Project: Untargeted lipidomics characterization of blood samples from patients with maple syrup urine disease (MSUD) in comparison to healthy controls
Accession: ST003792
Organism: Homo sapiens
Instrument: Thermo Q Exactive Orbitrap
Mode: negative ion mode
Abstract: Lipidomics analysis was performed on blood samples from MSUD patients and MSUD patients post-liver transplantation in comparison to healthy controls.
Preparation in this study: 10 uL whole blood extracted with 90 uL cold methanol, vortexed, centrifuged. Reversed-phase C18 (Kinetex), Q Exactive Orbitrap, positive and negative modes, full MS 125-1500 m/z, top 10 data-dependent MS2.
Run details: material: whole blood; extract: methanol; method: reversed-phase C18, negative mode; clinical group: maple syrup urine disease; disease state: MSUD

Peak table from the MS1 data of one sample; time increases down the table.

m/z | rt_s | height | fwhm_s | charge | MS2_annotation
685.4814 | 184 | 2.7e5 | 3 | - |
673.5293 | 184 | 2.3e5 | 3 | - |
774.5297 | 185 | 1.3e6 | 3 | 1 | C41H78NO10P [M-H]-
777.5764 | 185 | 9.2e5 | 5 | 1 |
647.4656 | 185 | 8.0e5 | 4 | - |
365.3422 | 185 | 5.9e5 | 3 | - |
858.5255 | 185 | 4.9e5 | 4 | - | C46H78NNaO10P-
773.5355 | 185 | 3.7e5 | 3 | - |
1486.0175 | 185 | 1.9e5 | 4 | - |
812.5427 | 186 | 3.9e7 | 4 | 1 |
673.4813 | 186 | 8.7e6 | 4 | 1 |
705.4864 | 186 | 6.3e5 | 4 | 1 |
710.4783 | 186 | 6.1e5 | 3 | - |
773.5815 | 186 | 5.5e5 | 4 | - |
681.4862 | 186 | 4.3e5 | 4 | 1 |
1487.0288 | 186 | 3.7e5 | 4 | - |
453.3948 | 186 | 3.2e5 | 4 | 1 |
800.5457 | 186 | 2.7e5 | 4 | - |
760.4891 | 186 | 2.4e5 | 5 | - |
762.5307 | 186 | 8.9e6 | 4 | - |
796.5492 | 186 | 6.7e5 | 5 | 1 |
820.5492 | 186 | 4.8e5 | 4 | 1 |
794.5335 | 186 | 4.4e5 | 4 | - |
747.4975 | 186 | 4.3e5 | 4 | - |
850.5595 | 186 | 4.2e5 | 7 | 1 |
686.4785 | 186 | 3.6e5 | 3 | - |
761.5814 | 187 | 1.2e8 | 4 | 1 |
838.5598 | 187 | 5.3e7 | 5 | 1 |
920.6315 | 187 | 4.3e6 | 4 | 1 |
699.4971 | 187 | 4.1e6 | 5 | 1 |
687.5432 | 187 | 3.6e6 | 4 | 1 |
723.4972 | 187 | 3.1e6 | 4 | 1 | PA 38:4, C41H73O8P [M-H]-
863.5652 | 187 | 2.4e6 | 4 | - |
764.5407 | 187 | 1.7e6 | 4 | 1 |
913.5811 | 187 | 1.2e6 | 4 | 1 | PI 40:4, C49H87O13P [M-H]-
860.6098 | 187 | 1.2e6 | 4 | 1 |
737.5370 | 187 | 5.1e5 | 5 | - |
749.5129 | 187 | 4.2e5 | 4 | - |
788.5450 | 188 | 6.2e7 | 5 | 1 |
736.4929 | 188 | 1.8e6 | 7 | 1 | PE 36:5, C41H72NO8P [M-H]-
776.5469 | 188 | 5.2e5 | 5 | - |
353.3424 | 188 | 2.5e5 | 6 | - |
787.5972 | 190 | 9.3e6 | 5 | 1 |
864.5754 | 190 | 8.1e6 | 5 | 1 |
812.9699 | 190 | 1.2e6 | 6 | 2 |
799.9626 | 190 | 5.1e5 | 5 | - |
816.5761 | 191 | 1.7e8 | 4 | 1 |
762.5077 | 191 | 1.1e8 | 4 | 1 |
841.5790 | 191 | 2.7e7 | 5 | - |
720.4974 | 191 | 1.0e7 | 4 | 1 |
775.5973 | 191 | 5.5e6 | 5 | 1 |
802.5605 | 191 | 4.6e6 | 5 | 1 | C43H81NO10P-
712.4925 | 191 | 2.4e6 | 5 | 1 | PE 34:3, C39H72NO8P [M-H]-
339.1997 | 191 | 2.2e6 | 6 | 1 |
707.5021 | 191 | 1.6e6 | 5 | - |
822.5653 | 191 | 1.2e6 | 7 | 1 |
726.5115 | 191 | 1.1e6 | 5 | - |
750.5088 | 191 | 1.0e6 | 4 | - |
826.5588 | 191 | 1.0e6 | 7 | 1 |
217.0024 | 191 | 1.0e6 | 5 | - |
675.4964 | 191 | 8.7e5 | 5 | - |
778.5618 | 191 | 8.6e5 | 4 | - |
798.5647 | 191 | 8.1e5 | 5 | 1 |
890.5917 | 191 | 7.0e5 | 5 | 1 |
852.5757 | 191 | 6.6e5 | 6 | 1 |
733.5174 | 191 | 6.5e5 | 5 | 1 |
735.5356 | 191 | 5.8e5 | 5 | - |
234.9754 | 191 | 5.6e5 | 5 | - |
709.5163 | 191 | 4.6e5 | 5 | - |
685.5252 | 191 | 3.8e5 | 4 | - |
794.5704 | 191 | 3.7e5 | 4 | - |
710.5227 | 191 | 3.6e5 | 5 | - |
683.5025 | 191 | 3.4e5 | 4 | - |
158.9378 | 191 | 2.5e5 | 7 | - |
813.6115 | 191 | 2.5e5 | 7 | - |
236.9707 | 191 | 2.5e5 | 5 | - |
751.5273 | 191 | 2.4e5 | 7 | - |
738.5080 | 192 | 2.0e8 | 5 | 1 |
764.5226 | 192 | 8.8e7 | 4 | 1 |
842.5898 | 192 | 3.4e7 | 5 | 1 |
866.5909 | 192 | 1.2e7 | 5 | 1 |
701.5131 | 192 | 3.6e6 | 4 | 1 | PA 36:1, C39H75O8P [M-H]-
325.1841 | 192 | 3.4e6 | 6 | 1 |
311.1686 | 192 | 3.3e6 | 6 | 1 |
824.5810 | 192 | 3.1e6 | 5 | 1 |
804.5747 | 192 | 2.2e6 | 7 | 1 |
1498.0795 | 192 | 1.9e6 | 4 | 1 |
708.4994 | 192 | 1.7e6 | 4 | - |
1472.0619 | 192 | 1.7e6 | 5 | - |
297.1528 | 192 | 1.0e6 | 5 | 1 |
828.5751 | 192 | 7.2e5 | 6 | 1 |
303.2328 | 192 | 4.5e5 | 15 | - |
776.5234 | 192 | 3.0e5 | 5 | - |
667.5150 | 192 | 2.1e5 | 5 | - |
533.3520 | 192 | 2.1e5 | 7 | - |
741.5254 | 193 | 1.6e7 | 5 | - |
746.5130 | 193 | 1.2e7 | 5 | 1 |
790.5368 | 193 | 6.2e6 | 7 | 1 |
830.5914 | 193 | 3.1e6 | 6 | 1 | C45H85NO10P-
813.9775 | 193 | 1.6e6 | 5 | 2 |
